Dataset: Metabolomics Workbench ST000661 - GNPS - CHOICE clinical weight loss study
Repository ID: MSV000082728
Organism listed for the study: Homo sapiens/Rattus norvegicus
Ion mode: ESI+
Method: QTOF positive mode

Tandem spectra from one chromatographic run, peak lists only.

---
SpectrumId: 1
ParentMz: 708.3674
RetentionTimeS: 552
peak_mz: [67.057, 263.231, 337.278, 407.307, 409.334, 409.354, 411.351, 411.387, 435.353, 463.379, 491.415, 575.506, 575.532, 603.537, 673.604, 673.628]
relInt: [47, 23, 197, 173, 273, 145, 271, 377, 149, 31, 127, 537, 69, 999, 111, 111]

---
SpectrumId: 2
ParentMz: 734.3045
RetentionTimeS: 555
peak_mz: [121.102, 184.074, 184.160, 249.218, 277.216, 435.350, 437.372, 575.493, 601.520]
relInt: [156, 999, 48, 225, 562, 297, 335, 384, 349]

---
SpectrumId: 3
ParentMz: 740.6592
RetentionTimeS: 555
peak_mz: [165.092, 264.248, 294.287, 312.291, 437.358, 438.353, 438.376, 439.369, 440.380, 441.386, 442.390, 443.393, 464.382, 465.385, 466.386, 467.389, 493.423, 494.420, 495.425, 522.452, 523.458, 550.480, 551.483, 576.507, 577.510, 577.688, 578.516, 579.518, 599.508, 605.550, 606.542, 607.544, 635.579, 723.618, 738.301, 740.659]
relInt: [12, 14, 17, 26, 16, 14, 13, 53, 81, 149, 120, 49, 55, 134, 162, 92, 17, 12, 13, 14, 20, 19, 33, 23, 86, 13, 168, 218, 59, 22, 33, 56, 15, 12, 24, 999]

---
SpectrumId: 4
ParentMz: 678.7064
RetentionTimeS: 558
peak_mz: [252.269, 264.270, 282.281, 292.301, 642.653, 660.666]
relInt: [49, 469, 69, 40, 102, 999]

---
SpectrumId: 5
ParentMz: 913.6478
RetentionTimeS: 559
peak_mz: [195.037, 263.238, 277.217, 278.221, 279.234, 337.277, 491.374, 492.379, 576.508, 592.503, 597.487, 598.493, 599.503, 600.508, 601.521, 602.523, 603.539, 604.542, 613.484, 614.487, 615.499, 616.503, 617.516, 618.522, 631.495, 640.503, 770.603, 878.732, 895.737, 896.744, 913.639]
relInt: [38, 20, 66, 27, 23, 26, 24, 21, 23, 23, 45, 87, 293, 524, 129, 218, 35, 24, 177, 335, 494, 942, 25, 33, 55, 39, 41, 249, 92, 999, 23]

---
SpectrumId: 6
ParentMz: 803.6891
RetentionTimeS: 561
peak_mz: [59.065, 184.075, 185.070, 221.047, 262.249, 503.405, 505.406, 519.404, 520.456, 520.513, 521.519, 522.463, 523.525, 530.408, 547.469, 549.500, 561.465, 576.502, 577.519, 578.523, 601.494, 602.519, 603.527, 604.521, 604.539, 743.621, 743.684, 769.542, 785.593, 785.644, 785.679, 785.758, 786.647, 786.701, 787.210, 803.689]
relInt: [93, 93, 18, 10, 17, 35, 35, 26, 16, 21, 29, 13, 46, 11, 30, 20, 30, 44, 24, 90, 10, 29, 10, 16, 28, 68, 12, 23, 211, 12, 12, 117, 80, 16, 12, 999]

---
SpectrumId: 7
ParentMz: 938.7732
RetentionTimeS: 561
peak_mz: [203.178, 277.217, 279.234, 287.236, 337.277, 339.290, 575.504, 577.523, 589.480, 591.500, 591.529, 593.520, 597.489, 599.501, 600.504, 601.519, 603.533, 608.570, 613.483, 615.499, 617.515, 618.515, 619.529, 621.495, 623.505, 625.520, 627.532, 639.497, 641.516, 651.535, 656.498, 665.513, 903.744, 920.737, 921.754, 938.768]
relInt: [7, 26, 8, 8, 10, 10, 33, 11, 31, 30, 7, 8, 8, 43, 8, 100, 8, 7, 17, 46, 141, 8, 13, 6, 36, 63, 52, 75, 70, 6, 7, 70, 75, 6, 290, 999]

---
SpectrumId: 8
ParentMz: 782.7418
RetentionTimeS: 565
peak_mz: [184.074, 256.263, 262.254, 264.270, 280.265, 465.393, 489.397, 495.439, 500.486, 502.498, 509.427, 523.472, 551.503, 575.503, 599.506, 641.510, 764.667, 765.658, 780.265, 780.313, 782.739]
relInt: [87, 6, 50, 263, 12, 13, 12, 7, 32, 190, 5, 97, 112, 21, 6, 6, 6, 6, 6, 5, 999]

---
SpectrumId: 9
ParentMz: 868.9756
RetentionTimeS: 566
peak_mz: [313.275, 314.275, 341.308, 549.487, 550.492, 551.497, 552.508, 553.509, 567.496, 568.494, 574.495, 575.506, 576.508, 577.514, 578.521, 579.527, 594.516, 595.524, 605.555, 612.468, 683.589, 833.753, 834.616, 850.698, 851.763, 865.938, 866.055]
relInt: [40, 24, 40, 148, 267, 440, 153, 143, 87, 34, 29, 195, 428, 967, 758, 999, 55, 148, 30, 56, 25, 483, 24, 31, 332, 28, 22]

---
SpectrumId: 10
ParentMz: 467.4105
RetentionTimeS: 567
peak_mz: [57.074, 71.087, 81.074, 85.104, 95.087, 107.088, 109.103, 123.116, 135.119, 137.145, 149.135, 155.143, 161.090, 161.131, 163.150, 164.064, 177.176, 182.061, 183.181, 191.181, 197.081, 201.092, 203.181, 209.083, 217.202, 219.104, 235.099, 239.240, 259.139, 261.158, 303.179, 317.174, 407.257, 435.297, 449.313, 467.410]
relInt: [13, 9, 10, 15, 25, 8, 17, 7, 8, 6, 8, 17, 16, 9, 9, 7, 9, 10, 11, 6, 148, 14, 7, 7, 9, 10, 8, 25, 12, 7, 10, 11, 7, 18, 11, 999]

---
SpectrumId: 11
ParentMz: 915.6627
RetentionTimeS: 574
peak_mz: [195.037, 261.222, 277.218, 278.220, 279.233, 337.277, 339.290, 491.374, 492.380, 493.386, 494.393, 575.503, 576.508, 578.523, 597.485, 598.490, 599.506, 600.507, 601.519, 602.523, 603.536, 604.539, 613.482, 614.487, 615.497, 616.503, 617.515, 618.518, 642.519, 772.617, 880.745, 897.757, 898.758, 912.868]
relInt: [21, 26, 51, 22, 36, 26, 31, 30, 28, 25, 21, 59, 82, 32, 47, 87, 65, 143, 504, 999, 110, 194, 95, 177, 496, 923, 377, 732, 28, 67, 322, 62, 976, 24]

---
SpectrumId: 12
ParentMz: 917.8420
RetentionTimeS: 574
peak_mz: [279.233, 601.520, 602.524, 603.535, 604.539, 615.498, 616.502, 617.514, 618.519, 619.530, 620.534, 900.773]
relInt: [27, 156, 313, 216, 418, 31, 77, 526, 999, 209, 412, 273]
